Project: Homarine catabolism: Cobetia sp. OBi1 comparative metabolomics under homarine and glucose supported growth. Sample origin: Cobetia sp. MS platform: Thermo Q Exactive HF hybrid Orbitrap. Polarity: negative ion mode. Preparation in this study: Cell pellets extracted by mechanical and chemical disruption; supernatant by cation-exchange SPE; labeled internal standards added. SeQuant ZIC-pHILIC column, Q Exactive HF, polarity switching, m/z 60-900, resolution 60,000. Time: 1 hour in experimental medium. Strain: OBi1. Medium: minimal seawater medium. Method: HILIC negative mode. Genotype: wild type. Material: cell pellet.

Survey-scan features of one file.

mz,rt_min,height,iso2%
210.059,10.37,2.8e5,-
204.051,10.37,1.3e5,-
144.975,10.37,8.3e4,-
165.040,10.37,6.9e4,-
212.018,10.37,6.8e4,-
128.009,10.37,6.3e4,-
190.073,10.37,5.7e4,-
370.869,10.37,4.5e4,-
120.030,10.37,3.4e4,-
185.083,10.37,3.1e4,-
61.001,10.38,2.9e5,-
107.043,10.38,1.4e5,-
136.051,10.38,1.3e5,-
80.011,10.38,1.1e5,-
155.946,10.38,9.8e4,-
117.928,10.38,8.7e4,-
156.943,10.38,7.9e4,-
96.056,10.38,6.1e4,-
69.008,10.38,5.3e4,-
158.016,10.38,5.1e4,-
176.929,10.38,4.0e4,-
146.097,10.38,3.8e4,-
194.939,10.40,2.4e5,-
100.984,10.40,2.0e5,-
74.993,10.40,8.6e4,-
189.077,10.40,7.9e4,-
90.009,10.40,7.9e4,-
144.056,10.40,7.1e4,-
90.970,10.40,6.0e4,-
116.024,10.40,5.7e4,-
187.061,10.40,5.7e4,-
172.062,10.40,5.0e4,-
216.089,10.40,4.4e4,-
146.035,10.40,4.1e4,-
110.024,10.40,3.6e4,-
123.019,10.40,3.3e4,-
99.925,10.40,3.2e4,-
199.170,10.44,5.2e4,-
195.905,10.44,4.9e4,-
354.866,10.44,3.0e4,-
61.017,10.45,1.3e5,-
239.023,10.45,7.0e4,-
321.049,10.45,6.5e4,-
288.121,10.45,4.1e4,-
108.056,10.45,4.1e4,-
61.009,10.45,3.6e4,-
93.045,10.45,3.3e4,-
298.990,10.47,1.1e5,-
118.980,10.47,1.0e5,-
82.960,10.47,7.8e4,-
284.268,10.47,6.9e4,-
93.020,10.47,6.7e4,-
366.165,10.47,6.0e4,-
341.109,10.47,5.6e4,-
170.996,10.47,5.1e4,-
332.884,10.47,4.9e4,-
153.016,10.49,9.4e4,-
148.990,10.49,7.3e4,-
125.023,10.49,6.8e4,-
114.027,10.49,6.3e4,-
221.012,10.49,5.5e4,-
317.000,10.49,5.2e4,-
72.016,10.49,4.6e4,-
293.010,10.49,4.3e4,-
367.105,10.49,3.9e4,-
159.011,10.49,3.4e4,-
142.996,10.49,3.1e4,-
154.061,10.50,1.4e5,-
141.016,10.50,1.2e5,-
361.008,10.50,6.5e4,-
239.140,10.50,3.7e4,-
127.050,10.50,3.6e4,-
107.933,10.50,3.1e4,-
95.013,10.52,6.2e4,-
171.587,10.52,4.7e4,-
216.036,10.54,2.0e5,-
212.017,10.54,6.0e4,-
259.094,10.54,5.6e4,-
180.059,10.54,5.3e4,-
108.019,10.54,4.6e4,-
162.048,10.54,3.4e4,-
212.133,10.55,5.8e4,-
369.016,10.57,1.6e5,-
441.038,10.57,1.3e5,-
377.002,10.57,1.1e5,-
446.994,10.57,8.1e4,-
206.163,10.57,4.6e4,-
109.941,10.57,4.6e4,-
413.092,10.59,7.5e4,-
99.044,10.59,4.9e4,-
382.104,10.59,3.8e4,-
485.113,10.60,1.5e5,-
375.115,10.60,1.4e5,-
299.025,10.60,8.4e4,-
61.027,10.60,7.9e4,-
167.057,10.60,4.6e4,-
214.080,10.62,2.1e5,-
129.018,10.62,1.4e5,-
177.040,10.62,9.3e4,-
61.036,10.62,6.8e4,-
212.834,10.62,6.5e4,-
505.141,10.62,5.8e4,-
112.039,10.62,3.9e4,-
118.040,10.64,2.1e5,-
130.040,10.64,2.0e5,-
157.051,10.64,1.4e5,-
138.019,10.64,1.4e5,-
133.051,10.64,1.3e5,-
107.024,10.64,1.2e5,-
122.035,10.64,1.1e5,-
143.107,10.64,1.0e5,-
94.997,10.64,4.1e4,-
433.121,10.64,4.0e4,-
217.033,10.65,9.5e4,-
229.002,10.65,8.6e4,-
171.138,10.65,5.6e4,-
61.115,10.67,1.5e5,-
129.066,10.67,8.0e4,-
114.935,10.68,2.5e5,-
72.992,10.68,1.7e5,-
61.009,10.68,6.5e4,-
149.045,10.68,5.0e4,-
103.014,10.68,4.3e4,-
82.029,10.70,2.0e5,-
66.009,10.70,1.7e5,-
99.019,10.70,1.6e5,-
61.027,10.70,1.5e5,-
67.029,10.70,9.5e4,-
100.003,10.70,8.9e4,-
138.066,10.70,8.8e4,-
61.998,10.71,2.0e5,-
157.011,10.71,9.4e4,-
249.062,10.73,1.3e5,-
227.104,10.73,1.2e5,-
265.945,10.73,1.1e5,-
249.970,10.73,6.9e4,-
212.132,10.73,6.7e4,-
509.091,10.75,2.1e5,-
223.739,10.75,1.6e5,-
223.732,10.75,1.1e5,-
61.004,10.75,1.1e5,-
159.077,10.75,1.0e5,-
159.029,10.75,5.9e4,-
154.087,10.75,4.1e4,-
173.045,10.76,1.3e5,-
61.036,10.76,1.2e5,-
115.039,10.76,1.1e5,-
99.008,10.76,1.0e5,-
238.065,10.76,7.3e4,-
223.082,10.76,5.7e4,-
105.018,10.78,2.2e5,-
61.115,10.78,1.8e5,-
268.207,10.78,8.4e4,-
200.997,10.78,7.2e4,-
101.071,10.78,7.0e4,-
613.129,10.78,5.9e4,-
290.058,10.79,1.0e5,-
61.017,10.81,2.5e5,-
288.120,10.81,1.6e5,-
470.120,10.81,1.5e5,-
330.068,10.81,1.4e5,-
146.058,10.81,1.3e5,-
61.027,10.81,8.4e4,-
180.059,10.81,8.4e4,-
510.095,10.81,4.6e4,-
366.998,10.82,1.4e5,-
448.139,10.82,1.1e5,-
266.993,10.82,1.1e5,-
433.099,10.82,9.1e4,-
148.112,10.82,8.6e4,-
125.035,10.82,7.9e4,-
283.629,10.82,6.5e4,-
199.170,10.82,6.4e4,-
119.034,10.84,1.5e5,-
345.050,10.84,5.1e4,-
167.043,10.85,2.1e5,-
103.014,10.85,5.6e4,-
383.100,10.87,1.9e5,-
382.104,10.88,5.1e4,-
435.123,10.90,1.4e5,-
367.105,10.90,8.4e4,-
65.013,10.91,2.4e5,-
193.035,10.91,2.3e5,-
66.009,10.91,1.0e5,-
313.113,10.91,9.0e4,-
377.002,10.91,7.4e4,-
525.113,10.91,7.1e4,-
141.016,10.91,6.6e4,-
69.008,10.91,6.5e4,-
140.993,10.91,4.2e4,-
61.027,10.93,7.3e4,-
67.029,10.93,6.2e4,-
519.014,10.93,5.2e4,-
103.002,10.93,5.1e4,-
94.963,10.94,7.0e4,-
404.559,10.94,6.9e4,-
109.941,10.94,5.0e4,-
83.013,10.94,4.8e4,-
131.034,10.96,1.8e5,-
95.013,10.96,7.9e4,-
